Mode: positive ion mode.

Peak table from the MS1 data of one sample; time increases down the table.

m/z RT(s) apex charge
588.136 243 2.5e4 1
588.538 243 2.3e4 -
599.144 243 2.1e4 -
730.922 243 1.8e4 -
607.364 243 1.8e4 -
600.141 243 1.8e4 -
741.197 243 1.7e4 -
732.169 243 1.7e4 -
732.424 243 1.6e4 1
730.671 243 1.6e4 -
967.228 243 1.5e4 -
968.216 243 1.4e4 -
596.742 243 1.4e4 -
987.595 243 1.3e4 -
722.697 243 1.3e4 -
600.941 243 1.3e4 -
584.736 243 1.2e4 -
592.335 243 1.2e4 -
593.742 243 1.2e4 -
590.769 243 6.1e4 -
738.715 243 5.6e4 -
740.696 243 5.3e4 -
599.374 243 3.7e4 -
591.964 243 3.4e4 -
591.564 243 3.4e4 -
604.572 243 3.0e4 -
596.942 243 2.9e4 1
597.342 243 2.8e4 -
733.952 243 2.7e4 -
608.749 243 2.5e4 -
981.573 243 2.3e4 -
743.182 243 2.3e4 -
592.541 243 1.9e4 -
743.427 243 1.7e4 -
982.883 243 1.7e4 3
500.631 243 1.7e4 -
499.630 243 1.7e4 -
584.156 243 1.6e4 -
741.926 243 1.6e4 -
608.945 243 1.5e4 -
597.542 243 1.4e4 -
742.177 243 1.3e4 -
601.143 243 1.2e4 -
499.146 243 1.2e4 -
734.927 243 1.1e4 -
599.575 244 6.1e4 -
749.723 244 5.7e4 -
600.568 244 5.1e4 1
750.961 244 4.6e4 -
994.262 244 4.4e4 3
600.367 244 4.4e4 -
605.963 244 4.2e4 -
599.778 244 4.2e4 -
751.450 244 3.8e4 2
600.769 244 3.5e4 -
507.142 244 3.1e4 -
594.773 244 3.0e4 -
744.957 244 2.8e4 -
506.975 244 2.7e4 -
616.370 244 2.6e4 -
606.146 244 2.6e4 -
617.755 244 2.3e4 -
754.435 244 2.2e4 -
614.951 244 2.1e4 -
997.893 244 2.1e4 3
752.937 244 2.1e4 -
745.212 244 1.9e4 -
995.917 244 1.7e4 3
605.546 244 1.6e4 -
606.347 244 1.5e4 -
514.815 244 1.5e4 -
609.372 244 5.4e4 -
751.700 244 4.6e4 -
513.655 244 4.4e4 -
614.766 244 3.9e4 -
609.575 244 3.8e4 -
613.376 244 3.2e4 -
506.314 244 2.8e4 -
511.644 244 2.7e4 -
510.816 244 2.7e4 -
760.974 244 2.6e4 -
506.147 244 2.6e4 -
514.313 244 2.4e4 3
763.212 244 2.3e4 -
754.181 244 2.3e4 -
755.963 244 2.1e4 -
601.344 244 2.0e4 1
616.556 244 1.9e4 -
507.975 244 1.8e4 -
756.217 244 1.8e4 -
752.685 244 1.6e4 2
610.147 244 1.6e4 -
608.582 244 5.2e4 -
614.178 244 5.0e4 -
514.484 244 4.1e4 -
622.182 244 3.4e4 -
603.582 244 3.2e4 -
765.192 244 2.9e4 2
515.312 244 2.7e4 -
626.562 244 2.5e4 1
